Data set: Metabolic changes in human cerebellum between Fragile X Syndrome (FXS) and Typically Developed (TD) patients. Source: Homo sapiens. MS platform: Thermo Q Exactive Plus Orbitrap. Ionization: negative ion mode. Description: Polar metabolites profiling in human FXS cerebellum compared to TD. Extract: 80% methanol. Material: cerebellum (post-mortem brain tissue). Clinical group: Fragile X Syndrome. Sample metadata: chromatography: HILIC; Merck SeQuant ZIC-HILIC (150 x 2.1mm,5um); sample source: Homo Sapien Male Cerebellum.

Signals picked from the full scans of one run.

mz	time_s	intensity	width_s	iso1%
277.033	586	6.6e5	9	7
89.023	586	6.6e5	12	-
80.964	586	2.4e5	16	-
133.991	586	2.1e5	23	-
133.013	588	1.6e7	12	4
115.002	588	1.2e6	12	5
194.946	588	3.4e5	25	-
166.053	589	4.0e5	6	-
107.035	589	2.6e5	6	-
197.894	589	2.2e5	20	-
196.894	591	2.0e6	20	-
93.033	591	9.6e5	6	-
232.939	592	6.2e5	12	-
178.883	592	3.0e5	20	-
78.958	594	6.1e5	20	-
216.928	598	2.1e5	36	-
129.091	601	5.5e5	16	-
115.075	601	4.4e5	9	-
90.932	602	3.4e5	7	-
80.964	602	2.1e5	10	-
216.853	604	5.1e5	50	-
166.053	604	4.5e5	19	-
90.932	611	3.5e5	9	-
91.021	613	2.3e5	57	-
121.028	613	2.2e5	18	-
362.051	613	2.1e5	12	12
115.075	614	4.3e5	9	-
166.053	614	4.2e5	10	-
94.979	614	4.2e5	13	-
114.933	614	2.4e5	22	-
90.932	616	3.5e5	4	-
259.022	619	3.4e5	12	6
93.033	620	9.3e5	10	-
90.932	620	3.5e5	4	-
129.091	621	5.8e5	19	-
133.013	621	2.9e5	18	-
80.964	621	2.3e5	47	-
115.075	623	4.7e5	31	-
91.021	623	2.2e5	13	-
93.033	624	9.6e5	26	-
121.028	624	2.4e5	15	-
481.001	624	2.2e5	12	17
403.009	625	1.8e6	9	21
303.084	626	3.3e6	10	11
285.073	626	7.1e5	10	13
94.979	626	4.2e5	29	-
143.107	626	2.8e5	41	-
151.037	626	2.2e5	10	-
78.958	630	2.5e5	22	-
134.894	633	2.2e5	18	-
121.028	635	2.3e5	19	11
106.040	636	7.4e5	6	-
109.039	638	2.8e5	21	-
259.022	638	4.8e5	12	-
106.040	640	4.9e5	4	-
106.040	645	3.9e5	4	-
90.932	645	3.8e5	16	-
89.023	646	4.8e5	9	-
166.053	648	4.4e5	7	-
129.091	649	4.9e5	9	-
93.033	651	9.1e5	16	-
106.040	651	3.5e5	4	-
114.933	652	2.4e5	18	-
89.023	654	4.7e5	7	-
78.958	654	2.1e5	12	-
91.021	655	2.2e5	28	-
115.075	657	4.2e5	25	-
90.932	657	4.2e5	12	-
107.035	657	2.6e5	6	-
129.091	658	5.3e5	9	-
121.028	658	2.3e5	39	-
166.053	660	4.4e5	10	-
134.894	660	2.6e5	98	-
80.964	660	2.3e5	42	-
89.023	662	5.0e5	12	-
94.979	664	4.2e5	9	-
90.932	664	4.0e5	7	-
96.959	665	9.5e5	12	-
114.933	667	2.3e5	7	-
89.023	670	4.4e5	6	-
166.053	670	4.3e5	10	-
94.979	670	4.0e5	6	-
90.932	673	4.2e5	7	-
114.933	673	2.4e5	7	-
129.091	674	5.3e5	18	-
89.023	679	5.1e5	20	-
114.933	680	2.3e5	6	-
90.932	683	4.3e5	10	-
94.979	683	4.2e5	7	-
129.091	686	4.8e5	9	-
106.040	687	4.2e5	6	-
115.075	689	4.7e5	20	-
106.040	690	5.8e5	6	6
107.035	690	2.3e5	6	-
90.932	692	4.2e5	9	-
166.053	696	4.8e5	12	-
94.979	696	3.7e5	9	-
114.933	696	2.2e5	6	-
89.023	698	4.7e5	10	-
90.932	700	4.5e5	9	-
94.979	703	3.9e5	4	-
114.933	703	2.5e5	10	-
91.021	703	2.2e5	25	-
106.040	708	5.8e5	6	6
107.035	708	2.2e5	7	-
96.968	709	3.7e5	12	-
91.021	709	2.1e5	6	-
115.075	711	4.3e5	41	-
80.964	711	2.2e5	15	-
121.028	711	2.1e5	16	-
93.033	713	9.6e5	17	-
166.053	713	5.3e5	12	-
114.933	713	2.1e5	7	-
129.091	715	5.3e5	15	-
90.932	718	4.5e5	6	-
166.053	719	5.3e5	13	-
121.028	719	2.2e5	12	-
106.040	721	6.9e5	7	-
109.039	721	2.4e5	10	-
90.932	722	4.1e5	6	-
94.979	722	3.8e5	25	-
106.040	725	8.0e5	6	6
129.091	727	5.0e5	9	-
90.932	727	4.2e5	4	-
107.035	727	2.8e5	13	-
106.040	729	7.6e5	9	-
166.053	734	5.2e5	6	-
96.968	734	2.9e5	4	-
129.091	735	5.3e5	7	-
90.932	735	4.3e5	17	-
89.023	737	4.8e5	10	4
94.979	737	3.8e5	16	-
114.933	738	2.1e5	13	-
96.968	740	2.9e5	13	-
145.097	743	2.1e5	7	-
93.033	745	9.2e5	29	-
121.028	745	2.2e5	16	-
145.097	747	3.4e5	4	-
106.040	748	1.7e6	6	-
107.035	748	6.7e5	6	-
109.040	748	4.6e5	6	-
132.056	748	3.9e5	6	-
145.051	748	3.8e5	6	-
83.024	748	3.0e5	6	-
148.051	748	2.7e5	6	-
89.023	750	5.0e5	15	-
94.979	751	3.6e5	6	-
129.091	753	5.5e5	19	-
166.053	756	4.8e5	10	-
80.964	756	2.1e5	39	-
115.075	757	4.6e5	25	-
90.932	757	4.3e5	15	-
94.979	758	3.9e5	9	-
106.040	760	1.0e6	17	-
107.035	760	3.9e5	13	-
91.021	760	2.2e5	22	-
121.028	763	2.2e5	16	-
90.932	764	4.3e5	7	-
96.968	764	2.4e5	13	-
93.033	767	9.1e5	7	-
320.063	769	3.8e5	11	10
145.051	769	2.3e5	7	-
83.024	770	2.4e5	16	-
115.075	772	4.7e5	12	-
91.021	772	2.2e5	25	-
166.053	773	4.9e5	17	-
114.933	773	2.2e5	26	-
90.932	776	3.9e5	6	-
96.968	776	2.4e5	9	-
93.033	777	8.9e5	19	-
139.974	777	2.2e5	6	-
146.965	779	3.4e5	86	-
173.104	780	1.6e6	19	7
89.023	782	4.8e5	9	-
143.107	782	2.9e5	94	-
107.035	782	2.8e5	6	-
131.081	782	2.1e5	19	-
90.932	783	3.8e5	7	-
96.968	785	2.1e5	9	-
121.028	786	2.3e5	15	-
106.040	788	9.2e5	17	-
145.051	788	2.4e5	10	-
80.964	789	2.2e5	7	-
115.075	793	4.5e5	20	-
89.023	793	4.5e5	7	-
91.021	793	2.2e5	7	-
90.932	796	4.2e5	10	-
106.040	799	1.0e6	12	-
93.033	802	8.8e5	10	-
166.053	802	5.2e5	19	-
90.932	802	4.1e5	6	-
94.979	805	3.7e5	7	-
106.040	806	8.1e5	7	-
109.039	806	3.0e5	9	-
166.053	808	5.0e5	12	-
115.075	808	4.6e5	20	-
91.021	812	2.2e5	12	-
129.091	814	5.9e5	23	-
90.932	814	4.3e5	10	-
93.033	815	9.0e5	15	-
